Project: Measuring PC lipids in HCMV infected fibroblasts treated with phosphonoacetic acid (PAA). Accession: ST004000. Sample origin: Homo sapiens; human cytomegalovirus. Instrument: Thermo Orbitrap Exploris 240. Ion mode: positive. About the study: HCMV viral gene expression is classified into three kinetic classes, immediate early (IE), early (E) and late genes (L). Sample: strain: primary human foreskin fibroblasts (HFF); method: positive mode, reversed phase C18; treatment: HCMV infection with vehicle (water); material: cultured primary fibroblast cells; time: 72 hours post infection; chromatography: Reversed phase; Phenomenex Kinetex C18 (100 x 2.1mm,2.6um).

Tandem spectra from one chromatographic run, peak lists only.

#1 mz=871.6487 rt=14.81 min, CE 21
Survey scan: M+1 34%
strong (>30%): 209.2015
medium (5-30%): 838.3815 146.9166 217.0888 449.1499 135.8606 91.0952

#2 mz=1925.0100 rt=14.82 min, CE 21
strong (>30%): 248.2851 659.0637 624.6128 309.3698 184.8707 157.0183

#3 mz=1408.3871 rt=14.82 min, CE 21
strong (>30%): 843.0832 958.8214 450.0531 286.7255 242.7268 492.6607 292.7136 474.0135

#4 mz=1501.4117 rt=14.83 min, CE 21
strong (>30%): 1501.4111 355.0696
medium (5-30%): 221.0845 281.0506 356.0698 299.0616 429.0892 359.0291 225.0435 430.0875 239.0951 341.0189 357.0679 415.0385 301.0590 342.0179 416.0363 223.0804
weak (<5%): 295.1035 313.1144 1443.6418 561.3549 1012.3113 699.1129 285.0100

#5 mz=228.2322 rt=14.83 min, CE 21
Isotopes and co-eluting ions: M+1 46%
strong (>30%): 228.2323
medium (5-30%): 168.1747
weak (<5%): 155.8504 62.9205

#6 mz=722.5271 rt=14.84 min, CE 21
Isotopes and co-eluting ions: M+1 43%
strong (>30%): 722.5270 607.3910
medium (5-30%): 663.4539 551.3289 495.2653
weak (<5%): 92.0803 635.8262 533.6370 217.8838 495.5249 217.9054

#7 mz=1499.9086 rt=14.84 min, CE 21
strong (>30%): 1499.9050 355.0690 221.0844 429.0880 299.0619
medium (5-30%): 356.0713 281.0508 341.0169 359.0283 225.0436 430.0872 285.0088 259.1402 213.1268 270.8674 378.3462

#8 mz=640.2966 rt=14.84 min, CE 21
strong (>30%): 102.1277 203.0851
medium (5-30%): 122.9895 483.2731 143.1524 411.3098 358.0793 173.8918

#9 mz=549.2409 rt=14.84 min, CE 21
strong (>30%): 413.2667 519.6053 544.3007 85.0336 251.2329 431.5251 225.8562 141.8947

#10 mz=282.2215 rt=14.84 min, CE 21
strong (>30%): 282.2219
weak (<5%): 73.0966 104.0062 270.8259

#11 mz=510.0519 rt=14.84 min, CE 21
strong (>30%): 467.3202 62.4810 141.8373 89.4613 56.2896 118.3339 271.6353 219.4211 120.5154 100.5902 172.6513

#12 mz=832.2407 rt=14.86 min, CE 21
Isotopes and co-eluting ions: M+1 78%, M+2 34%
strong (>30%): 832.2372 355.0699
medium (5-30%): 299.0622 221.0847 359.0287 429.0892 170.1901 239.0959 522.8844 415.0364 281.0519 341.0171 442.4052 649.7739 646.3473 121.1108 243.2111 696.8455 570.6946

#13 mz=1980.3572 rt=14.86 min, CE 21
strong (>30%): 217.6955 1211.2463 318.9399 210.1812 219.4399 805.8768 373.7829 244.6446 174.5545 403.1861

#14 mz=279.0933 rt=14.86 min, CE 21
strong (>30%): 149.0233 167.0340
medium (5-30%): 279.0932 71.0855 57.0699

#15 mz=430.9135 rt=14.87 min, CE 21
strong (>30%): 158.9641
medium (5-30%): 430.9130 64.9775 60.0809 98.9844
weak (<5%): 311.2935 352.9077 288.1502 347.8502 89.0178 73.0514

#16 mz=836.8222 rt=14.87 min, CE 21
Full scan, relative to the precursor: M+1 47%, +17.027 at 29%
strong (>30%): 369.3515
medium (5-30%): 147.1171 161.1329
weak (<5%): 94.9920 798.3359 445.3965

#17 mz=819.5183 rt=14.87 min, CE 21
strong (>30%): 531.5133 156.1749 429.2408 812.7767 733.2581 227.9761 746.7443 92.1299 264.2846 543.6163 86.9854 617.2065 216.0093 477.1330 353.1594 149.9869

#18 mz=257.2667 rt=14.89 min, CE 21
strong (>30%): 257.2668
weak (<5%): 195.0129 196.0047 194.0085 88.8980

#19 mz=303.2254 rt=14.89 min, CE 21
strong (>30%): 102.1277
medium (5-30%): 88.1120 295.9853 90.0887

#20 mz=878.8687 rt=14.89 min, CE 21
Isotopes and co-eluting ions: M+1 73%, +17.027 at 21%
strong (>30%): 696.1433 638.8929 683.9894 341.3978 191.9418 197.9147 191.8552 114.0954

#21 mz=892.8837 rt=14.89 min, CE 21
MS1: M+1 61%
strong (>30%): 305.1100 167.8369 108.0959 442.1579 761.1470 565.2725

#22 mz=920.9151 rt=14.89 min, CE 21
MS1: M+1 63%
strong (>30%): 102.1277
medium (5-30%): 139.9726 346.9280 124.9879 203.0597

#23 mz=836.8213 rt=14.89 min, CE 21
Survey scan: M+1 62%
strong (>30%): 369.3512 370.3553
medium (5-30%): 147.1168 756.1483 666.2392 276.1408 565.8578 315.7010 809.4570

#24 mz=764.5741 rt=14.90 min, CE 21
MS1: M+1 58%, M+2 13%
strong (>30%): 102.1277 764.5740

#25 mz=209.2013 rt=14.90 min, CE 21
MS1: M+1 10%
strong (>30%): 209.2010
weak (<5%): 149.0233 167.0339

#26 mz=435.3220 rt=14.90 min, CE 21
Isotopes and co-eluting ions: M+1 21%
strong (>30%): 435.3255
medium (5-30%): 210.0152 191.9376 236.2634 71.9511

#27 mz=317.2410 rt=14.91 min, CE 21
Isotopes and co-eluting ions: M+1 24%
strong (>30%): 102.1277
medium (5-30%): 77.0032 105.9773 68.9775

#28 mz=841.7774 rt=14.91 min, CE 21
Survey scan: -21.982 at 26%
strong (>30%): 841.7772
medium (5-30%): 473.4330
weak (<5%): 119.1587 149.1560 102.9948 228.0921

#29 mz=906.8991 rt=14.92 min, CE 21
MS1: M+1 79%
strong (>30%): 429.0885 355.0684 299.0630 792.7158 239.1850 600.5884 233.8996 235.8546 648.4044

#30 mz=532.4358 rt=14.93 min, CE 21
strong (>30%): 142.1228
medium (5-30%): 367.3966 506.8253 325.9398 474.3752 373.4586 64.0917
